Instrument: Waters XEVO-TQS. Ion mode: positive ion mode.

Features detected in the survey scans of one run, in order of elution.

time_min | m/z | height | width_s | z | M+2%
1.53 | 535.821 | 1.7e7 | 68 | - | -
1.53 | 349.159 | 1.7e7 | 107 | - | -
1.53 | 612.249 | 1.6e7 | 33 | - | -
1.57 | 612.057 | 1.8e7 | 98 | - | -
1.57 | 611.673 | 1.7e7 | 62 | - | -
1.59 | 535.629 | 1.5e7 | 49 | - | -
1.59 | 760.683 | 1.4e7 | 8 | - | -
1.59 | 388.720 | 1.4e7 | 8 | - | -
1.59 | 760.619 | 1.4e7 | 14 | - | -
1.62 | 834.290 | 1.4e7 | 6 | - | -
1.66 | 834.354 | 1.4e7 | 35 | - | -
1.68 | 834.226 | 1.6e7 | 54 | - | -
1.68 | 516.746 | 1.6e7 | 26 | - | -
1.69 | 158.063 | 1.4e7 | 14 | - | -
1.73 | 611.545 | 1.5e7 | 86 | - | -
1.73 | 348.903 | 1.4e7 | 92 | - | -
1.73 | 326.561 | 1.3e7 | 16 | - | -
1.76 | 760.683 | 1.3e7 | 7 | - | -
1.80 | 348.839 | 1.3e7 | 13 | - | -
1.82 | 686.883 | 1.4e7 | 20 | - | -
1.82 | 516.746 | 1.4e7 | 39 | - | -
1.82 | 686.819 | 1.3e7 | 14 | - | -
1.83 | 240.586 | 1.5e7 | 13 | - | -
1.83 | 348.775 | 1.4e7 | 13 | - | -
1.83 | 686.947 | 1.3e7 | 8 | - | -
1.85 | 488.389 | 1.6e7 | 97 | - | -
1.87 | 488.197 | 1.5e7 | 129 | - | -
1.87 | 686.691 | 1.1e7 | 5 | - | -
1.89 | 570.771 | 1.3e7 | 14 | - | -
1.89 | 686.499 | 1.3e7 | 8 | - | -
1.89 | 760.747 | 1.2e7 | 13 | - | -
1.91 | 349.223 | 1.5e7 | 106 | - | -
1.91 | 612.249 | 1.2e7 | 8 | - | -
1.92 | 349.095 | 1.7e7 | 110 | - | -
1.92 | 541.966 | 1.6e7 | 83 | - | -
1.94 | 415.030 | 1.1e7 | 11 | - | -
1.96 | 831.410 | 1.4e7 | 34 | - | -
1.98 | 686.435 | 1.4e7 | 18 | - | -
1.98 | 349.351 | 1.3e7 | 14 | - | -
1.99 | 834.290 | 1.3e7 | 18 | - | -
2.01 | 760.555 | 1.3e7 | 23 | - | -
2.03 | 402.099 | 1.4e7 | 31 | - | -
2.03 | 570.707 | 1.4e7 | 53 | - | -
2.03 | 326.049 | 1.2e7 | 12 | - | -
2.03 | 686.947 | 1.2e7 | 11 | - | -
2.03 | 760.811 | 1.1e7 | 12 | - | -
2.05 | 362.794 | 1.5e7 | 48 | - | -
2.05 | 536.205 | 1.3e7 | 10 | - | -
2.05 | 460.672 | 1.3e7 | 21 | - | -
2.06 | 348.967 | 1.6e7 | 89 | - | -
2.06 | 612.185 | 1.3e7 | 6 | - | -
2.10 | 402.548 | 1.2e7 | 7 | - | -
2.12 | 686.883 | 1.2e7 | 15 | - | -
2.12 | 157.871 | 1.2e7 | 11 | - | -
2.13 | 262.800 | 1.2e7 | 6 | - | -
2.17 | 158.127 | 1.2e7 | 7 | - | -
2.19 | 178.998 | 1.5e7 | 17 | - | -
2.19 | 388.720 | 1.4e7 | 11 | - | -
2.19 | 305.692 | 1.4e7 | 35 | - | -
2.20 | 179.062 | 1.6e7 | 18 | - | -
2.20 | 178.934 | 1.5e7 | 17 | - | -
2.20 | 178.870 | 1.4e7 | 17 | - | -
2.20 | 570.003 | 1.3e7 | 26 | - | -
2.20 | 798.767 | 1.2e7 | 7 | - | -
2.20 | 686.627 | 1.1e7 | 6 | - | -
2.22 | 178.806 | 1.3e7 | 13 | - | -
2.22 | 349.415 | 1.3e7 | 14 | - | -
2.22 | 570.771 | 1.3e7 | 14 | - | -
2.22 | 401.971 | 1.2e7 | 11 | - | -
2.22 | 348.775 | 1.2e7 | 6 | - | -
2.24 | 179.254 | 1.3e7 | 15 | - | -
2.24 | 535.821 | 1.3e7 | 12 | - | -
2.24 | 686.819 | 1.1e7 | 6 | - | -
2.26 | 179.126 | 1.6e7 | 22 | - | -
2.26 | 179.190 | 1.5e7 | 21 | - | -
2.26 | 178.742 | 1.3e7 | 16 | - | -
2.26 | 157.999 | 1.2e7 | 8 | - | -
2.28 | 178.678 | 1.3e7 | 11 | - | -
2.28 | 760.747 | 1.2e7 | 13 | - | -
2.29 | 611.929 | 1.4e7 | 7 | - | -
2.31 | 798.959 | 1.3e7 | 10 | - | -
2.31 | 267.730 | 1.3e7 | 15 | - | -
2.31 | 326.049 | 1.2e7 | 42 | - | -
2.33 | 267.794 | 1.6e7 | 78 | - | -
2.36 | 268.562 | 1.2e7 | 48 | - | -
2.38 | 388.720 | 1.2e7 | 11 | - | -
2.40 | 393.009 | 1.2e7 | 7 | - | -
2.42 | 239.754 | 1.6e7 | 75 | - | -
2.42 | 240.586 | 1.2e7 | 6 | - | -
2.42 | 157.999 | 1.1e7 | 7 | - | -
2.43 | 687.011 | 1.2e7 | 11 | - | -
2.43 | 393.073 | 1.2e7 | 5 | - | -
2.45 | 415.094 | 1.4e7 | 26 | - | -
2.45 | 488.581 | 1.1e7 | 12 | - | -
2.47 | 348.775 | 1.4e7 | 20 | - | -
2.47 | 371.244 | 1.3e7 | 5 | - | -
2.47 | 612.121 | 1.2e7 | 11 | - | -
2.47 | 834.546 | 1.2e7 | 20 | - | -
2.47 | 686.755 | 1.2e7 | 7 | - | -
2.49 | 349.351 | 1.5e7 | 61 | - | -
